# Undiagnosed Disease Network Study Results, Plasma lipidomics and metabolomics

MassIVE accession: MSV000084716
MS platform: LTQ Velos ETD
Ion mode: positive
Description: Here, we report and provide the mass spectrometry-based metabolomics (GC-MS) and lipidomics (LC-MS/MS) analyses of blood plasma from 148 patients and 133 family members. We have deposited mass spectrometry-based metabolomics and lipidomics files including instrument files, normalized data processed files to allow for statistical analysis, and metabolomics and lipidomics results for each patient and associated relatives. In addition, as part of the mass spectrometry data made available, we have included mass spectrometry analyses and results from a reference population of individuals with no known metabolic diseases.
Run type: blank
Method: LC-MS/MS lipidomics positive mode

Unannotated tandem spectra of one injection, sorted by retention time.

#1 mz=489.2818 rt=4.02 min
357.230 (9), 359.163 (13), 401.369 (13), 412.287 (15), 429.218 (17), 431.376 (12), 443.288 (13), 445.290 (16), 453.281 (14), 454.232 (26), 471.312 (83), 472.242 (72), 477.875 (11), 480.842 (100)

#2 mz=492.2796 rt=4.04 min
113.057 (18), 123.051 (22), 139.120 (9), 141.084 (8), 157.074 (20), 362.280 (28), 404.277 (8), 415.337 (8), 432.117 (34), 457.127 (47), 473.536 (19), 474.377 (67), 475.275 (77), 492.273 (100)

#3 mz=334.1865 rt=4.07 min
97.036 (41), 99.102 (30), 101.084 (29), 109.128 (19), 113.056 (23), 115.153 (23), 149.124 (23), 157.138 (28), 169.158 (33), 171.145 (31), 274.107 (17), 316.164 (42), 317.122 (100), 334.183 (93)

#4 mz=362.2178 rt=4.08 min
95.097 (5), 97.114 (15), 99.092 (16), 101.104 (10), 111.036 (8), 113.117 (14), 115.063 (10), 123.080 (8), 141.180 (6), 157.121 (11), 232.155 (5), 327.147 (10), 344.341 (28), 345.149 (100)

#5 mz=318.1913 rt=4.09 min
99.060 (21), 101.054 (8), 109.078 (6), 113.082 (6), 115.001 (7), 125.017 (5), 127.093 (5), 143.100 (4), 157.064 (35), 165.059 (4), 169.095 (8), 243.052 (8), 283.141 (12), 301.154 (100)

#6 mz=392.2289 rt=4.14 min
99.013 (23), 111.148 (12), 113.043 (24), 115.118 (10), 123.116 (17), 149.057 (11), 157.119 (28), 329.234 (13), 332.387 (10), 341.226 (10), 357.147 (38), 373.400 (14), 374.385 (72), 375.201 (100)

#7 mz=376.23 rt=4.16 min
97.082 (13), 99.046 (33), 113.128 (8), 115.051 (6), 123.098 (6), 141.123 (6), 157.099 (54), 169.078 (5), 171.064 (5), 299.190 (10), 316.224 (5), 341.154 (43), 358.374 (21), 359.203 (100)

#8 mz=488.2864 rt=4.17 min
297.145 (9), 359.207 (18), 375.267 (8), 401.248 (17), 415.154 (9), 429.275 (22), 431.313 (10), 443.347 (7), 453.296 (20), 454.344 (20), 471.229 (95), 472.272 (83), 477.907 (11), 480.771 (100)

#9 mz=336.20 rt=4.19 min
97.065 (95), 102.092 (36), 112.034 (34), 113.061 (50), 115.076 (67), 123.080 (75), 138.092 (42), 164.107 (62), 193.784 (33), 204.138 (41), 318.210 (100), 321.687 (37), 329.825 (40)

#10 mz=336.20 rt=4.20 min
95.080 (7), 99.104 (9), 101.062 (9), 115.060 (12), 131.042 (9), 141.181 (7), 222.146 (10), 248.126 (8), 276.131 (8), 279.063 (7), 300.157 (12), 301.226 (15), 318.164 (100), 319.082 (40)

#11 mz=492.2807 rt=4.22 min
99.079 (11), 111.123 (16), 113.016 (23), 115.042 (13), 123.070 (20), 141.134 (11), 157.058 (21), 319.284 (13), 362.240 (35), 432.229 (31), 457.206 (54), 473.460 (26), 474.452 (100), 475.263 (83)

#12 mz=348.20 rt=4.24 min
99.115 (6), 101.139 (4), 113.052 (8), 115.137 (8), 127.091 (6), 157.171 (5), 169.091 (10), 288.188 (6), 297.072 (4), 306.240 (4), 312.367 (6), 313.216 (34), 330.235 (41), 331.235 (100)

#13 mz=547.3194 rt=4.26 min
343.201 (7), 417.208 (24), 459.321 (13), 471.237 (7), 473.244 (7), 487.081 (19), 489.285 (14), 501.409 (7), 503.308 (8), 512.258 (23), 528.633 (13), 529.323 (56), 530.263 (46), 547.319 (100)

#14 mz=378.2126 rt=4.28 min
97.082 (41), 99.021 (71), 101.128 (23), 110.998 (23), 113.017 (32), 115.051 (39), 123.140 (28), 141.175 (28), 157.106 (55), 231.185 (16), 248.138 (31), 343.174 (16), 360.281 (90), 361.176 (100)

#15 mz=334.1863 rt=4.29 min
101.136 (21), 109.109 (23), 113.062 (19), 115.069 (22), 149.195 (14), 157.133 (16), 167.185 (12), 169.144 (21), 171.051 (34), 215.116 (12), 274.251 (12), 299.230 (15), 316.157 (45), 317.232 (100)

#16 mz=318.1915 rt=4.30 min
95.085 (6), 97.065 (42), 99.044 (100), 101.060 (16), 111.044 (5), 113.060 (9), 115.075 (35), 123.080 (7), 125.059 (5), 141.091 (9), 145.050 (5), 157.086 (42), 169.086 (6), 318.191 (9)

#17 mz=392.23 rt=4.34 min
97.038 (13), 99.047 (24), 101.013 (10), 113.042 (17), 115.049 (17), 123.100 (10), 127.093 (11), 149.015 (10), 157.075 (30), 262.185 (9), 332.318 (9), 357.122 (35), 374.247 (59), 375.157 (100)

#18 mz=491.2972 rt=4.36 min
109.028 (9), 113.042 (15), 123.041 (26), 127.101 (9), 141.097 (14), 157.098 (21), 171.150 (8), 362.210 (47), 415.285 (10), 432.213 (26), 457.094 (43), 473.304 (20), 474.356 (88), 475.235 (100)

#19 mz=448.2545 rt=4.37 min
97.058 (13), 99.012 (18), 109.136 (11), 111.113 (11), 113.080 (15), 115.037 (17), 123.047 (15), 157.025 (17), 169.069 (26), 318.212 (33), 371.275 (12), 413.319 (27), 430.432 (36), 431.233 (100)

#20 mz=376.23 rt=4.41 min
97.009 (12), 99.056 (41), 101.093 (5), 111.103 (8), 113.099 (10), 157.030 (67), 169.017 (8), 299.097 (10), 301.201 (6), 316.132 (7), 325.161 (6), 340.317 (6), 341.175 (45), 359.184 (100)

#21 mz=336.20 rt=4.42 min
97.064 (43), 98.925 (32), 99.044 (33), 115.075 (50), 123.082 (34), 131.070 (40), 135.119 (32), 154.914 (28), 164.108 (45), 223.811 (29), 248.207 (34), 267.941 (29), 270.109 (28), 318.212 (100)

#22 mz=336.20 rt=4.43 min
97.079 (14), 101.135 (7), 123.126 (10), 137.135 (7), 222.281 (7), 248.285 (8), 276.248 (13), 277.183 (7), 278.159 (11), 290.239 (12), 300.201 (8), 301.159 (8), 318.211 (100), 319.160 (47)

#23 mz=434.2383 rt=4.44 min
97.103 (9), 99.031 (19), 111.064 (10), 113.127 (12), 115.064 (11), 123.042 (14), 141.136 (10), 157.096 (15), 304.201 (11), 383.133 (9), 399.293 (33), 415.415 (10), 416.395 (37), 417.260 (100)

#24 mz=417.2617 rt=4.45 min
99.081 (13), 111.073 (5), 123.099 (6), 139.070 (4), 141.179 (3), 157.184 (9), 169.174 (3), 341.188 (15), 343.253 (4), 358.211 (6), 373.337 (4), 383.214 (26), 400.331 (21), 401.234 (100)

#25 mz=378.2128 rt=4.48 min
97.083 (40), 99.063 (59), 111.150 (30), 113.068 (48), 115.095 (44), 123.155 (28), 141.126 (22), 142.175 (18), 157.191 (59), 248.236 (30), 318.182 (29), 343.216 (19), 360.309 (63), 361.246 (100)

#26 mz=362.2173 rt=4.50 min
99.068 (15), 101.072 (12), 111.043 (10), 113.062 (17), 115.047 (10), 123.099 (9), 141.159 (9), 157.100 (15), 169.159 (7), 285.220 (6), 302.306 (8), 327.175 (10), 344.427 (32), 345.210 (100)

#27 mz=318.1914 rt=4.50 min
95.085 (6), 97.065 (38), 99.044 (100), 101.060 (14), 109.065 (6), 111.044 (5), 113.060 (9), 115.075 (36), 123.081 (8), 141.091 (7), 145.050 (6), 157.086 (42), 169.086 (6), 318.190 (8)

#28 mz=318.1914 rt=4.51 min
95.096 (4), 97.084 (11), 99.051 (18), 101.136 (6), 113.042 (6), 115.073 (6), 141.134 (4), 155.119 (4), 157.016 (36), 169.163 (9), 243.110 (6), 283.122 (8), 301.169 (100), 318.191 (9)

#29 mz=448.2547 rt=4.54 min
99.093 (12), 109.004 (12), 113.055 (13), 115.118 (15), 123.150 (11), 141.121 (12), 157.030 (15), 169.095 (25), 187.075 (10), 318.284 (30), 371.198 (16), 413.237 (29), 430.420 (34), 431.243 (100)

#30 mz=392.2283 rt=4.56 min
97.037 (21), 99.065 (34), 113.029 (30), 115.126 (15), 123.071 (12), 149.031 (12), 157.063 (35), 329.241 (10), 332.199 (13), 341.222 (15), 356.175 (13), 357.241 (47), 374.372 (84), 375.195 (100)

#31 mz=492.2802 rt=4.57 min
111.114 (21), 113.067 (16), 123.088 (22), 125.006 (13), 140.890 (13), 157.094 (22), 362.235 (60), 415.213 (21), 432.299 (30), 457.208 (52), 473.503 (30), 474.425 (97), 475.237 (100), 483.708 (13)

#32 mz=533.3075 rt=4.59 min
403.290 (32), 419.183 (18), 445.317 (19), 473.326 (50), 475.133 (35), 487.383 (14), 497.383 (17), 498.255 (36), 514.685 (20), 515.357 (100), 516.305 (81), 521.833 (23), 524.812 (88), 525.483 (26)

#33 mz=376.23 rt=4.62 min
97.062 (10), 99.039 (37), 111.127 (8), 113.055 (12), 115.125 (7), 141.136 (6), 157.057 (54), 169.180 (6), 299.140 (7), 301.128 (6), 316.016 (8), 341.074 (46), 358.141 (23), 359.137 (100)

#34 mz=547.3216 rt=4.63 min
303.146 (10), 359.166 (11), 417.277 (48), 459.381 (29), 471.452 (12), 473.486 (10), 487.309 (40), 489.299 (14), 503.427 (16), 511.426 (13), 512.380 (36), 528.736 (28), 529.474 (100), 530.323 (91)

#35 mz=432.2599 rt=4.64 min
97.037 (3), 99.062 (5), 111.026 (4), 113.143 (5), 157.073 (3), 171.064 (4), 302.251 (6), 355.260 (5), 381.304 (5), 397.194 (15), 415.245 (100)

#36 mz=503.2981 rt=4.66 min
264.239 (10), 371.302 (10), 373.217 (23), 387.171 (11), 415.328 (13), 421.225 (10), 443.303 (23), 445.308 (15), 457.387 (14), 459.287 (9), 467.306 (20), 468.321 (30), 485.278 (100), 486.306 (99)

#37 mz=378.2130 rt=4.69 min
99.104 (48), 101.017 (19), 111.122 (21), 113.028 (45), 115.027 (41), 123.019 (25), 141.081 (22), 142.141 (17), 155.151 (17), 157.135 (33), 248.188 (44), 360.216 (75), 361.173 (64), 378.215 (100)

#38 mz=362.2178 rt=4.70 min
97.051 (12), 99.072 (12), 101.046 (10), 111.102 (5), 113.055 (14), 123.113 (9), 141.094 (6), 157.064 (10), 181.168 (7), 232.182 (7), 302.229 (8), 327.133 (10), 343.991 (18), 345.136 (100)

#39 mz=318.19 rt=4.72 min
97.074 (14), 99.030 (19), 101.087 (5), 109.118 (6), 113.073 (6), 115.122 (6), 125.128 (4), 155.066 (5), 157.044 (33), 169.068 (9), 243.102 (7), 283.159 (10), 300.160 (12), 301.108 (100)

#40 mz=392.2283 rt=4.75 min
97.080 (19), 101.140 (12), 113.140 (22), 123.131 (13), 149.060 (10), 157.130 (26), 171.148 (9), 279.215 (10), 329.319 (8), 341.242 (9), 356.375 (8), 357.202 (34), 374.322 (61), 375.192 (100)

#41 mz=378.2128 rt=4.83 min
99.114 (68), 101.108 (24), 113.000 (27), 115.153 (38), 123.067 (34), 141.057 (32), 157.118 (39), 248.120 (30), 318.251 (14), 334.168 (11), 343.240 (16), 359.361 (15), 360.309 (100), 361.247 (71)

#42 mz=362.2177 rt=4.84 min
97.132 (14), 99.118 (19), 101.047 (12), 113.079 (14), 115.104 (10), 123.062 (5), 139.037 (5), 157.100 (14), 232.207 (5), 302.256 (6), 303.214 (5), 327.239 (9), 344.273 (18), 345.227 (100)

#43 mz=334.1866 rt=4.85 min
97.104 (31), 99.108 (16), 101.042 (32), 111.135 (11), 113.155 (28), 149.113 (13), 157.150 (20), 167.064 (15), 169.145 (27), 171.018 (23), 257.123 (10), 299.223 (20), 316.172 (47), 317.105 (100)

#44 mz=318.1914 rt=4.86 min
95.058 (6), 97.059 (12), 99.121 (17), 101.078 (7), 109.080 (6), 113.025 (7), 115.070 (9), 127.042 (6), 157.011 (39), 169.056 (10), 243.042 (8), 283.161 (10), 301.141 (100), 318.194 (9)

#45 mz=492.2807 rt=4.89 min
111.069 (16), 113.069 (28), 115.033 (16), 123.018 (26), 141.110 (21), 157.134 (27), 171.082 (12), 362.236 (57), 415.162 (13), 432.234 (49), 457.114 (61), 473.375 (28), 474.334 (84), 475.201 (100)

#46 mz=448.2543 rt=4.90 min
97.037 (14), 99.026 (19), 109.057 (12), 113.031 (13), 115.095 (18), 123.096 (15), 141.139 (12), 157.140 (15), 169.176 (28), 318.266 (32), 371.202 (13), 413.130 (38), 430.412 (36), 431.238 (100)

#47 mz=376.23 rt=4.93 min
97.118 (9), 99.057 (34), 111.088 (7), 113.144 (9), 115.135 (5), 123.131 (6), 141.145 (6), 157.057 (55), 169.174 (7), 299.207 (8), 316.176 (5), 341.140 (44), 358.327 (24), 359.196 (100)

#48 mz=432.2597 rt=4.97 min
97.046 (3), 99.016 (5), 111.080 (4), 113.059 (5), 123.145 (3), 171.184 (4), 302.221 (5), 355.170 (6), 381.290 (5), 397.195 (13), 413.432 (3), 415.251 (100), 415.860 (4), 432.258 (11)

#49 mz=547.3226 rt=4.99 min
377.280 (8), 417.170 (32), 447.242 (7), 449.235 (7), 459.288 (14), 471.368 (8), 487.249 (25), 489.366 (9), 503.323 (11), 511.538 (9), 512.443 (21), 529.285 (100), 530.444 (59), 538.418 (10)

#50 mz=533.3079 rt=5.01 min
343.129 (11), 403.320 (26), 445.341 (19), 457.419 (13), 459.347 (13), 473.229 (29), 475.145 (20), 489.306 (10), 497.398 (11), 498.206 (25), 515.279 (87), 516.323 (70), 521.867 (16), 524.851 (100)

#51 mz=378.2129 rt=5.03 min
99.065 (68), 101.123 (33), 111.121 (35), 113.080 (43), 115.027 (61), 123.107 (40), 141.119 (42), 155.172 (29), 157.191 (63), 248.119 (42), 318.216 (23), 343.217 (35), 360.362 (100), 361.274 (100)

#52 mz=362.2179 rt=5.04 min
97.090 (16), 99.057 (18), 101.068 (14), 111.122 (5), 113.135 (15), 115.074 (6), 123.077 (8), 157.110 (13), 181.087 (7), 215.121 (5), 302.082 (6), 327.228 (8), 344.172 (24), 345.173 (100)

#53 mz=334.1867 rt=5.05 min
97.058 (23), 101.100 (18), 111.074 (11), 112.992 (23), 115.145 (17), 149.127 (18), 157.093 (13), 167.125 (17), 169.084 (19), 171.135 (26), 215.163 (14), 274.199 (10), 316.231 (51), 317.152 (100)

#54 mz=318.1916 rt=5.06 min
97.066 (13), 99.073 (18), 101.119 (7), 109.024 (7), 113.083 (7), 115.076 (9), 125.122 (5), 127.032 (5), 155.039 (5), 157.040 (37), 169.076 (12), 243.234 (6), 283.003 (12), 301.185 (100)

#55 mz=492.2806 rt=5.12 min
111.036 (16), 113.130 (15), 123.039 (25), 157.114 (20), 248.112 (10), 362.280 (47), 432.283 (31), 456.705 (13), 457.322 (36), 473.446 (22), 474.374 (86), 475.232 (80), 483.247 (11), 492.282 (100)

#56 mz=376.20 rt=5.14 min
97.091 (12), 99.041 (34), 111.071 (5), 113.144 (7), 115.126 (7), 123.129 (7), 141.039 (7), 157.041 (55), 169.162 (7), 299.169 (11), 341.212 (37), 357.408 (6), 358.275 (22), 359.182 (100)

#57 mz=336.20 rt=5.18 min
97.077 (15), 99.095 (11), 101.134 (10), 111.122 (9), 115.134 (8), 123.157 (16), 131.105 (9), 248.272 (9), 276.211 (13), 278.246 (10), 300.161 (11), 300.992 (19), 318.182 (100), 319.150 (47)

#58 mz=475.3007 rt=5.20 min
99.013 (3), 113.067 (6), 123.069 (6), 157.185 (7), 169.079 (3), 215.144 (4), 346.222 (7), 399.257 (7), 416.309 (3), 420.305 (5), 441.150 (20), 457.333 (6), 458.372 (14), 459.266 (100)

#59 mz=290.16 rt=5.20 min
101.060 (9), 109.065 (4), 111.044 (5), 127.076 (20), 139.112 (7), 167.107 (17), 169.086 (100), 185.118 (19), 209.117 (6), 227.128 (40), 237.112 (10), 255.124 (10), 273.134 (22), 290.159 (15)

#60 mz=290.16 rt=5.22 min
169.091 (8), 227.086 (17), 255.147 (5), 273.114 (100)

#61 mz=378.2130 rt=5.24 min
98.949 (68), 101.037 (48), 111.095 (34), 113.080 (47), 115.146 (50), 123.060 (40), 141.072 (41), 156.993 (50), 159.163 (20), 248.093 (29), 318.113 (24), 343.129 (30), 360.279 (100), 361.175 (87)

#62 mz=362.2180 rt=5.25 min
97.089 (15), 99.115 (16), 101.129 (10), 111.135 (9), 113.044 (15), 115.152 (8), 123.147 (11), 157.083 (16), 215.072 (6), 232.282 (10), 302.011 (6), 327.164 (9), 344.355 (28), 345.286 (100)

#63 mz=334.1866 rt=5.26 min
97.078 (28), 99.071 (13), 101.089 (23), 113.105 (26), 114.994 (20), 141.062 (15), 149.025 (17), 157.050 (16), 169.134 (25), 171.153 (26), 274.058 (15), 299.242 (13), 316.168 (58), 317.143 (100)

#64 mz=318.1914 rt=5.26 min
95.085 (7), 97.065 (43), 99.044 (100), 101.060 (15), 111.044 (5), 113.060 (11), 115.076 (38), 123.081 (6), 125.060 (6), 141.091 (8), 145.050 (7), 157.086 (39), 169.086 (5), 318.192 (10)

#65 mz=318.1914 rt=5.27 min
97.112 (14), 99.074 (19), 101.079 (7), 109.098 (7), 113.060 (7), 115.052 (8), 123.139 (5), 127.151 (5), 157.087 (41), 169.094 (12), 243.192 (8), 283.091 (11), 300.362 (13), 301.154 (100)

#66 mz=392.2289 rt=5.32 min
97.013 (19), 99.100 (21), 113.030 (36), 115.109 (13), 123.058 (13), 126.993 (14), 148.995 (12), 157.024 (32), 315.222 (12), 332.173 (13), 357.238 (36), 373.283 (14), 374.314 (86), 375.167 (100)

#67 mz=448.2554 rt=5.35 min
97.010 (12), 99.046 (16), 115.047 (16), 123.072 (15), 141.147 (13), 157.132 (17), 169.061 (28), 204.239 (11), 318.231 (36), 371.334 (13), 413.237 (33), 429.349 (12), 430.336 (39), 431.212 (100)

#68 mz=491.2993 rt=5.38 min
111.111 (14), 113.059 (21), 123.082 (25), 137.047 (15), 157.057 (22), 248.089 (13), 362.213 (50), 404.192 (13), 432.310 (31), 457.284 (38), 473.389 (21), 474.336 (83), 475.195 (100), 483.716 (13)

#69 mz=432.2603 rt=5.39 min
99.031 (3), 113.047 (3), 355.228 (3), 381.286 (5), 397.201 (13), 415.224 (100)

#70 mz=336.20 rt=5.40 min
95.100 (8), 111.110 (7), 115.096 (13), 123.050 (8), 131.157 (14), 222.232 (8), 248.129 (8), 276.251 (13), 278.206 (12), 290.322 (9), 300.249 (7), 301.219 (10), 318.153 (100), 319.183 (54)

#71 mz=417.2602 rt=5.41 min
97.053 (7), 99.040 (13), 111.046 (4), 113.082 (7), 123.096 (7), 157.124 (10), 169.062 (4), 288.219 (5), 341.124 (13), 355.251 (5), 358.242 (4), 383.134 (26), 400.361 (27), 401.238 (100)

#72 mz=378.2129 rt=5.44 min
97.003 (44), 99.046 (63), 101.060 (21), 111.124 (27), 113.060 (38), 115.090 (33), 123.058 (22), 141.097 (33), 157.106 (51), 248.108 (41), 318.238 (16), 343.243 (32), 360.253 (100), 361.213 (83)

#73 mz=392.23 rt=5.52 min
99.026 (28), 111.045 (12), 113.059 (21), 115.102 (12), 123.113 (17), 141.092 (10), 157.075 (29), 171.167 (14), 262.232 (12), 329.335 (14), 332.300 (13), 357.301 (26), 374.327 (78), 375.207 (100)

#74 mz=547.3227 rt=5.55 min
417.275 (30), 433.176 (8), 459.248 (15), 470.313 (8), 485.423 (8), 487.321 (22), 489.362 (14), 503.264 (16), 511.435 (11), 512.319 (21), 528.696 (16), 529.373 (100), 530.307 (73), 538.152 (8)

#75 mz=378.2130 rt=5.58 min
97.122 (56), 99.057 (100), 101.141 (34), 111.128 (26), 113.073 (35), 115.138 (35), 123.165 (49), 137.177 (25), 141.131 (25), 157.161 (62), 248.232 (58), 318.104 (25), 360.337 (97), 361.309 (83)

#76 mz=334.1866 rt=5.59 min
97.060 (32), 98.983 (16), 101.041 (30), 113.041 (21), 115.077 (26), 141.171 (17), 149.158 (20), 157.062 (20), 169.186 (32), 171.020 (20), 274.062 (17), 299.160 (17), 316.176 (52), 317.163 (100)

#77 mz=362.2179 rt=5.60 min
97.081 (17), 99.041 (26), 101.090 (13), 109.066 (6), 111.131 (9), 113.098 (16), 115.121 (7), 123.085 (11), 157.034 (15), 232.223 (8), 327.158 (15), 343.235 (5), 344.316 (24), 345.202 (100)

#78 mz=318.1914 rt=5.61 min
97.093 (11), 99.072 (16), 101.094 (6), 113.080 (5), 115.085 (7), 125.058 (5), 127.094 (6), 141.073 (4), 155.146 (5), 157.057 (33), 169.114 (9), 243.189 (6), 283.096 (11), 301.079 (100)

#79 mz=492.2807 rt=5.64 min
111.111 (15), 113.056 (23), 123.054 (30), 157.063 (22), 248.139 (13), 362.243 (41), 415.110 (18), 432.305 (33), 456.543 (17), 457.299 (44), 473.529 (33), 474.398 (89), 475.233 (100), 483.678 (19)

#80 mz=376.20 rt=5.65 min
99.072 (35), 111.060 (6), 113.040 (7), 115.087 (6), 123.061 (8), 139.183 (4), 157.057 (48), 169.115 (7), 299.171 (8), 316.203 (7), 341.117 (39), 357.369 (8), 358.354 (24), 359.224 (100)

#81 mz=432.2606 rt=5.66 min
97.065 (60), 98.984 (80), 99.044 (59), 113.060 (100), 121.102 (43), 121.992 (31), 123.080 (75), 123.117 (41), 127.075 (32), 133.086 (42), 165.130 (29), 256.964 (66), 373.163 (43), 415.294 (68)

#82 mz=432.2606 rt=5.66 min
289.144 (6), 303.261 (6), 319.170 (5), 333.285 (6), 345.296 (9), 373.283 (19), 375.300 (10), 387.412 (10), 389.296 (4), 397.304 (14), 398.312 (14), 415.329 (100), 416.282 (93), 424.905 (5)

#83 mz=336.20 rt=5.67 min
90.889 (16), 123.081 (20), 137.097 (27), 138.092 (24), 150.091 (17), 164.107 (32), 204.139 (28), 222.149 (32), 235.029 (18), 248.209 (25), 276.132 (29), 304.178 (16), 318.168 (21), 318.213 (100)

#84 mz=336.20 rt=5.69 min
115.069 (12), 123.138 (9), 131.117 (6), 184.991 (6), 248.256 (10), 276.260 (14), 278.313 (9), 290.327 (6), 292.192 (7), 294.312 (8), 300.287 (11), 301.198 (9), 318.238 (100), 319.266 (30)

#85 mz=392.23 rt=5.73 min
97.067 (20), 99.089 (22), 113.115 (24), 115.099 (11), 123.156 (8), 149.003 (11), 157.105 (21), 169.156 (9), 332.157 (14), 356.333 (10), 357.178 (30), 373.332 (14), 374.311 (60), 375.182 (100)

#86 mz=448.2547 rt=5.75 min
99.060 (14), 113.075 (13), 115.125 (14), 123.085 (14), 141.091 (13), 157.006 (12), 169.168 (20), 318.206 (24), 371.231 (10), 403.341 (9), 413.259 (26), 429.326 (10), 430.343 (31), 431.226 (100)

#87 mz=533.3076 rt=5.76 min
403.262 (33), 445.241 (22), 459.322 (13), 471.421 (14), 473.211 (66), 475.215 (25), 487.399 (11), 489.270 (17), 497.195 (17), 498.264 (28), 514.482 (12), 515.343 (100), 516.250 (72), 524.814 (94)

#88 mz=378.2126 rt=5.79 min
97.048 (49), 99.060 (73), 101.086 (50), 112.998 (37), 115.097 (50), 123.139 (31), 141.040 (38), 157.044 (64), 171.169 (18), 248.251 (28), 318.314 (21), 343.155 (27), 360.257 (100), 361.138 (98)

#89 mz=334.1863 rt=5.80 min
97.106 (24), 101.017 (25), 111.150 (13), 112.970 (16), 115.031 (16), 123.118 (12), 131.106 (12), 149.047 (14), 157.053 (19), 169.089 (29), 171.036 (29), 299.169 (19), 316.220 (50), 317.139 (100)

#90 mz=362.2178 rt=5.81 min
99.060 (20), 113.079 (16), 115.075 (9), 123.111 (9), 141.159 (5), 151.144 (5), 157.134 (18), 181.160 (5), 215.180 (5), 232.237 (7), 285.229 (7), 302.160 (8), 327.240 (8), 345.226 (100)

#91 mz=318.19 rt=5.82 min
95.132 (4), 97.082 (12), 99.051 (20), 101.088 (6), 109.086 (7), 113.137 (7), 115.157 (6), 123.058 (4), 127.135 (5), 157.065 (34), 169.134 (8), 243.113 (7), 283.090 (12), 301.177 (100)
